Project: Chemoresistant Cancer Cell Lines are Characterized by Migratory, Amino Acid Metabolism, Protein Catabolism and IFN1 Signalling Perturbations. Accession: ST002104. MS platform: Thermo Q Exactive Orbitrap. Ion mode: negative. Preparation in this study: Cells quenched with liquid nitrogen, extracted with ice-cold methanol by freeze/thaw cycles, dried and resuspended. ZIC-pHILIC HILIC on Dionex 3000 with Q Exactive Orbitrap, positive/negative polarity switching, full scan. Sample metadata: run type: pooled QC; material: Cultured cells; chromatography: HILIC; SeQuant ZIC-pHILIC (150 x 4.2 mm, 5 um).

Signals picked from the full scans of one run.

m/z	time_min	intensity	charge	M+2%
484.7229	15.61	7.1e5	-	-
357.8384	15.61	6.3e5	-	-
694.6549	15.61	5.5e5	-	-
574.7426	15.62	3.4e6	-	-
556.7759	15.62	2.8e6	-	-
508.7707	15.62	2.5e6	-	-
242.8782	15.62	2.4e6	-	-
510.7681	15.62	2.4e6	-	-
388.8382	15.62	2.3e6	-	-
634.6986	15.62	2.2e6	-	-
390.8355	15.62	2.0e6	-	-
616.7311	15.62	1.9e6	-	-
568.7246	15.62	1.8e6	-	-
530.7322	15.62	1.8e6	-	-
416.7948	15.62	1.7e6	-	-
614.7346	15.62	1.6e6	-	-
224.9157	15.62	1.5e6	-	-
436.7925	15.62	1.5e6	-	-
407.8121	15.62	1.5e6	-	-
114.9541	15.62	1.3e6	-	-
437.7901	15.62	1.3e6	-	-
682.7052	15.62	1.3e6	-	-
412.7887	15.62	1.2e6	-	-
636.6942	15.62	1.2e6	-	-
279.9165	15.62	1.2e6	-	-
489.7724	15.62	1.1e6	-	-
241.9212	15.62	1.1e6	-	-
487.3050	15.62	1.0e6	2	-
221.9581	15.62	9.0e5	-	-
430.8143	15.62	8.7e5	-	-
281.9137	15.62	7.7e5	-	-
415.7958	15.62	7.6e5	-	-
282.8742	15.62	7.0e5	-	-
578.7386	15.62	6.8e5	-	-
499.7560	15.62	6.7e5	-	-
450.8129	15.64	3.4e6	-	-
138.8598	15.64	3.3e6	-	-
622.7479	15.64	2.7e6	-	-
604.7806	15.64	2.5e6	-	-
452.8096	15.64	2.5e6	-	-
576.7412	15.64	2.5e6	-	-
494.8045	15.64	2.4e6	-	-
382.8396	15.64	2.4e6	-	-
558.7737	15.64	2.3e6	-	-
440.7982	15.64	2.2e6	1	-
496.7992	15.64	1.8e6	-	-
662.7382	15.64	1.8e6	-	-
680.7078	15.64	1.7e6	-	-
431.8147	15.64	1.7e6	-	-
308.8503	15.64	1.5e6	-	-
664.7370	15.64	1.5e6	-	-
417.7936	15.64	1.5e6	-	-
624.7453	15.64	1.4e6	-	-
332.8767	15.64	1.4e6	-	-
463.8018	15.64	1.3e6	-	-
512.7665	15.64	1.3e6	-	-
186.9751	15.64	1.2e6	-	-
488.8035	15.64	1.2e6	-	-
439.7989	15.64	1.2e6	-	-
464.7995	15.64	1.1e6	-	-
414.8149	15.64	9.7e5	-	-
252.9468	15.64	9.6e5	-	-
378.8329	15.64	9.3e5	-	-
460.7937	15.64	9.1e5	-	-
328.8588	15.64	8.1e5	-	-
348.8418	15.64	7.2e5	-	-
202.9338	15.64	7.1e5	-	-
145.0552	15.64	4.9e5	-	-
710.7458	15.65	3.0e6	-	-
500.8147	15.65	3.0e6	-	-
220.9183	15.65	2.9e6	-	-
372.8583	15.65	2.8e6	-	-
405.8436	15.65	2.6e6	-	-
381.8410	15.65	2.4e6	-	-
776.7171	15.65	2.1e6	-	-
566.7873	15.65	1.8e6	-	-
728.7117	15.65	1.6e6	-	-
816.7099	15.65	1.6e6	-	-
434.8231	15.65	1.4e6	-	-
455.8175	15.65	1.4e6	-	-
860.6997	15.65	1.3e6	-	-
606.7799	15.65	1.3e6	-	-
319.8759	15.65	1.3e6	-	-
373.8560	15.65	1.2e6	-	-
264.9082	15.65	1.1e6	-	-
435.8219	15.65	1.1e6	-	-
730.7104	15.65	1.1e6	-	-
287.9299	15.65	1.1e6	-	-
416.8594	15.65	1.1e6	-	-
358.9090	15.65	7.4e5	-	-
402.8335	15.65	7.0e5	-	-
438.8407	15.67	1.9e6	-	-
555.8103	15.67	1.9e6	-	-
670.7531	15.67	1.8e6	-	-
163.9996	15.67	1.8e6	-	-
323.8826	15.67	1.7e6	-	-
406.8419	15.67	1.6e6	-	-
608.7942	15.67	1.5e6	-	-
229.9711	15.67	1.5e6	-	-
588.7930	15.67	1.5e6	-	-
212.9988	15.67	1.4e6	-	-
542.8076	15.67	1.2e6	-	-
712.7460	15.67	1.2e6	-	-
393.8930	15.67	1.2e6	-	-
327.9223	15.67	1.1e6	-	-
520.8261	15.67	9.6e5	-	-
597.8104	15.67	7.0e5	-	-
131.9832	15.67	6.7e5	-	-
396.8599	15.68	3.6e6	1	-
269.9638	15.68	3.5e6	-	-
375.9275	15.68	2.7e6	-	-
418.8555	15.68	2.7e6	1	-
758.7514	15.68	2.5e6	-	-
126.0030	15.68	2.3e6	-	-
234.9808	15.68	2.2e6	-	-
300.9524	15.68	1.6e6	-	-
340.9446	15.68	1.5e6	-	-
365.8735	15.68	1.5e6	-	-
661.7749	15.68	1.3e6	-	-
502.8368	15.68	1.1e6	-	-
139.0010	15.68	1.1e6	-	-
714.7556	15.68	1.1e6	-	-
222.9151	15.68	9.9e5	-	-
449.8553	15.68	9.5e5	-	-
524.8212	15.68	9.3e5	-	-
586.8191	15.68	7.2e5	-	-
167.0322	15.68	7.1e5	-	-
503.9003	15.68	6.2e5	-	-
375.9016	15.68	5.2e5	-	-
547.8630	15.70	1.6e6	-	-
207.9893	15.70	1.5e6	-	-
694.7538	15.70	1.5e6	-	-
481.8914	15.70	1.5e6	-	-
864.7242	15.70	1.5e6	-	-
508.8360	15.70	1.4e6	-	-
497.8811	15.70	1.3e6	-	-
525.8803	15.70	1.0e6	-	-
419.9173	15.70	9.8e5	-	-
720.7648	15.70	6.7e5	-	-
178.8148	15.71	3.5e6	-	-
197.9993	15.71	3.3e6	-	-
335.9351	15.71	3.3e6	-	-
147.0296	15.71	3.1e6	-	-
441.8978	15.71	2.8e6	-	-
325.9453	15.71	2.0e6	-	-
179.9886	15.71	2.0e6	-	-
158.0067	15.71	1.8e6	-	-
344.8773	15.71	1.5e6	-	-
391.9170	15.71	1.5e6	-	-
772.2431	15.71	1.3e6	-	-
216.9702	15.71	1.1e6	-	-
587.8564	15.71	9.6e5	-	-
143.9911	15.71	8.9e5	-	-
460.8498	15.71	7.4e5	-	-
174.0880	15.71	7.1e5	-	-
268.9091	15.71	5.7e5	-	-
129.0166	15.73	3.4e6	-	-
285.9529	15.73	2.8e6	-	-
271.9372	15.73	2.7e6	-	-
173.0063	15.73	1.9e6	-	-
931.6909	15.73	1.7e6	-	-
431.9098	15.73	1.4e6	-	-
666.7804	15.73	1.2e6	-	-
283.2638	15.73	1.1e6	-	-
125.0105	15.73	8.7e5	-	-
87.0085	15.73	7.9e5	-	-
491.8470	15.73	7.8e5	-	-
103.4124	15.73	7.0e5	-	-
537.8703	15.73	6.9e5	-	-
272.9366	15.73	6.8e5	-	-
178.9937	15.73	6.6e5	-	-
256.9628	15.73	5.3e5	-	-
92.0672	15.73	4.9e5	-	-
726.3089	15.73	4.1e5	-	-
169.0097	15.73	4.0e5	-	-
114.0170	15.74	2.9e6	-	-
256.9262	15.74	1.5e6	-	-
826.7279	15.74	1.4e6	-	-
727.7778	15.74	1.1e6	-	-
161.9758	15.74	8.7e5	-	-
183.9835	15.76	3.1e6	-	-
663.8044	15.76	2.9e6	-	-
674.7951	15.76	2.9e6	-	-
696.7754	15.76	2.8e6	-	-
844.7236	15.76	2.6e6	-	-
176.8169	15.76	2.4e6	-	-
780.7577	15.76	1.9e6	-	-
180.8125	15.76	1.8e6	-	-
970.6854	15.76	1.6e6	-	-
767.4128	15.76	1.3e6	-	-
148.9829	15.76	1.1e6	-	-
1003.6679	15.76	1.0e6	-	-
422.3881	15.76	9.4e5	-	-
421.3783	15.76	8.4e5	-	-
168.9612	15.76	7.6e5	-	-
451.3277	15.76	5.1e5	-	-
557.8404	15.77	3.5e6	-	-
758.7653	15.77	1.7e6	-	-
406.9165	15.77	1.2e6	-	-
150.9985	15.77	9.8e5	-	-
